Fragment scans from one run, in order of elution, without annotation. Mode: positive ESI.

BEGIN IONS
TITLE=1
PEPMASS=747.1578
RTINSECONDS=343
84.0789 11
86.0951 19
125.0023 8
129.1028 13
136.0767 21
159.0788 9
165.0554 21
182.0793 49
183.0847 8
184.0721 38
185.0791 10
185.0912 10
258.1436 22
265.1167 8
283.1310 57
284.1414 9
361.2693 13
371.2271 25
471.2484 11
586.8372 9
603.5270 42
604.5363 24
605.5515 100
606.5490 61
607.5574 20
635.8724 9
664.7324 9
666.8598 9
675.8682 10
684.0192 8
705.1744 8
705.3802 10
719.7283 14
728.4299 9
743.9045 9
744.9124 13
END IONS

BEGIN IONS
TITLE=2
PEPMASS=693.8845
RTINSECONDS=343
130.0472 10
136.0736 26
159.0904 10
169.1385 10
184.0796 10
188.1365 10
228.1855 12
239.1521 10
265.1338 9
275.0917 11
290.1648 12
312.1460 11
384.7130 10
410.7468 9
439.2314 10
466.2716 40
466.7861 23
478.7383 9
488.2498 9
492.9018 9
499.9350 14
504.2614 9
532.2259 10
553.5177 9
602.1544 10
614.8528 10
615.3653 15
621.3365 9
630.3516 13
635.3412 9
652.7395 10
665.3599 13
676.3166 14
683.3774 11
690.3733 17
693.8861 100
END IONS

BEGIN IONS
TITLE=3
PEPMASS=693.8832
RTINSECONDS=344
113.0714 11
120.0681 8
136.0762 13
187.1445 9
203.1478 7
215.1336 7
241.1933 7
265.1142 10
270.1960 8
296.1560 8
299.1179 7
299.2177 11
305.2096 9
313.1282 10
349.2099 8
361.1582 8
384.2145 8
466.2747 12
466.7763 12
481.6860 7
518.3280 7
533.2668 7
546.2935 9
554.3853 9
586.7332 8
609.6006 7
628.7160 7
629.3324 8
630.3405 7
639.3739 8
655.2057 9
656.6783 9
665.3711 9
665.5114 12
677.7073 9
693.8848 100
END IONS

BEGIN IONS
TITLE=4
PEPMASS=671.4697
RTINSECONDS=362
86.0957 6
129.1060 9
136.0754 4
138.0564 8
149.1382 4
158.1483 4
168.0672 11
169.0202 5
182.0741 4
184.0719 51
186.1223 16
197.1619 4
201.0827 6
213.0936 4
249.1888 4
258.1420 7
264.2663 13
311.2719 5
341.2198 5
366.1377 10
385.7069 4
420.2651 4
435.3326 4
453.3381 6
454.3407 9
457.2928 4
478.2833 4
495.3213 4
506.7428 5
548.4164 6
566.4237 20
567.4306 10
586.5238 5
612.6067 5
630.6115 11
671.4684 100
END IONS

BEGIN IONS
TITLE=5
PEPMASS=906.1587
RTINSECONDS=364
171.1222 10
229.1538 33
253.1061 9
300.1741 10
342.2004 12
374.0809 10
386.2016 12
556.8040 11
573.3764 9
585.3275 10
604.2742 12
623.3675 13
627.5330 100
628.5345 43
629.5478 52
630.5520 34
631.5706 14
719.2136 10
728.4037 9
735.9849 11
801.6722 11
829.7620 17
829.9915 11
834.4824 9
842.3388 11
849.1221 10
858.5393 11
864.0464 16
873.8989 9
875.2903 9
891.5571 9
896.5093 13
902.1470 12
902.9216 9
904.1540 15
906.1566 22
END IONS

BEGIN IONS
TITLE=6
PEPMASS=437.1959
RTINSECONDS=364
105.0695 8
147.1136 9
172.9500 5
173.0580 7
181.0087 6
194.0817 7
210.9639 7
213.0570 7
221.0767 6
259.0970 7
264.2689 7
303.1209 8
314.0803 11
320.1997 8
333.1047 7
337.1301 6
362.7601 7
397.2704 6
437.1961 100
END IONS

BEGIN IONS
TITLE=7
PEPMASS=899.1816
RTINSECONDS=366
86.0962 16
91.0566 11
199.1225 9
229.1187 10
229.1563 100
230.1658 12
256.1597 9
309.1506 9
339.2850 18
341.2896 13
379.2296 8
437.1906 33
480.3117 9
481.2431 11
481.3092 11
482.2160 9
483.2549 10
484.3225 10
485.2802 9
577.5129 9
640.3837 14
641.3788 9
677.6083 9
692.8828 9
725.1843 9
725.5405 10
778.1486 12
778.4099 10
783.8334 11
792.4227 10
792.9146 12
848.9622 10
849.9710 11
868.5195 9
869.5187 10
897.4695 12
END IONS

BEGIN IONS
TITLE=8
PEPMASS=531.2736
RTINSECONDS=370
85.0636 5
87.0741 5
91.0557 10
107.0878 6
114.0560 4
116.1082 4
117.0721 5
118.0882 22
119.0855 100
120.0911 4
121.0989 4
132.1101 5
133.0656 6
135.0809 27
136.0716 4
137.0779 5
138.0627 4
139.0792 4
184.0711 4
191.0720 4
192.0829 4
225.1013 4
234.1680 4
256.1562 4
263.1311 14
264.2682 9
281.1311 7
283.2802 5
310.1672 4
339.0948 5
389.3118 9
390.2996 4
452.2468 5
474.1604 4
481.2957 4
522.3284 5
END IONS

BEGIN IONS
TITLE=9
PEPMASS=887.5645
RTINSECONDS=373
86.0974 17
151.1520 7
184.0697 7
186.1621 6
187.1090 7
209.1092 7
264.2670 6
267.2745 8
283.0172 26
289.3135 6
341.3033 32
360.7103 7
453.1688 8
466.7496 6
471.2235 8
473.1742 15
586.3262 6
606.5681 7
607.5541 6
615.3311 6
627.5316 100
628.5317 58
628.6617 7
629.5446 63
630.5537 29
673.4116 6
680.3655 7
706.7158 7
741.4910 6
750.4030 6
763.0084 7
801.7150 6
830.9424 6
884.5964 7
885.4119 6
885.6193 9
END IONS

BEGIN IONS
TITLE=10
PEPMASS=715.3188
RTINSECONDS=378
102.0592 9
120.0827 9
136.0740 20
143.1174 9
163.0775 8
180.0721 10
184.0701 29
219.1166 9
243.1421 13
293.2792 14
298.2782 10
299.1507 10
327.2419 8
339.2906 31
340.2901 15
378.2818 19
397.1844 8
423.2714 16
425.2187 14
454.1742 9
506.2687 9
574.5068 11
576.0052 10
577.5193 67
578.5150 11
619.3640 10
644.5798 14
655.4651 10
664.5850 12
666.9398 9
674.3842 10
685.5556 10
693.3001 12
715.3194 100
END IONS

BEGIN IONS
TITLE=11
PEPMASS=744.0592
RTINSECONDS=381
123.0380 5
184.0720 39
249.1592 3
277.1485 5
341.3042 3
378.2891 3
482.3209 5
518.7842 3
603.5313 59
604.5381 11
605.5493 100
605.6429 3
606.5483 27
661.6357 3
725.8977 3
END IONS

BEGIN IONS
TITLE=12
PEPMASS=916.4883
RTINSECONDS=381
121.1009 35
150.0576 30
159.0792 29
204.1867 30
229.1328 31
261.1449 42
288.1297 37
362.2773 35
363.1926 32
366.1356 50
392.2959 27
409.2420 25
411.2064 35
413.2339 29
427.2430 25
478.2934 49
480.3181 41
481.2284 30
495.2152 26
502.2946 66
515.2380 27
577.5251 30
585.2969 34
607.2686 25
655.5742 81
656.5666 100
658.5731 30
725.8979 26
788.4827 28
796.0312 45
867.8111 32
891.4523 33
900.5630 38
912.0622 27
913.5793 33
914.6796 41
END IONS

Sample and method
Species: Homo sapiens
Mass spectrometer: maXis
Sample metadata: clinical group: cystic fibrosis; material: sputum; method: Bruker maXis Impact II, C18 reversed-phase LC-MS/MS; extract: ethyl acetate and methanol
Study: Longitudinal CF Sputum Samples
Tags: Cystic Fibrosis
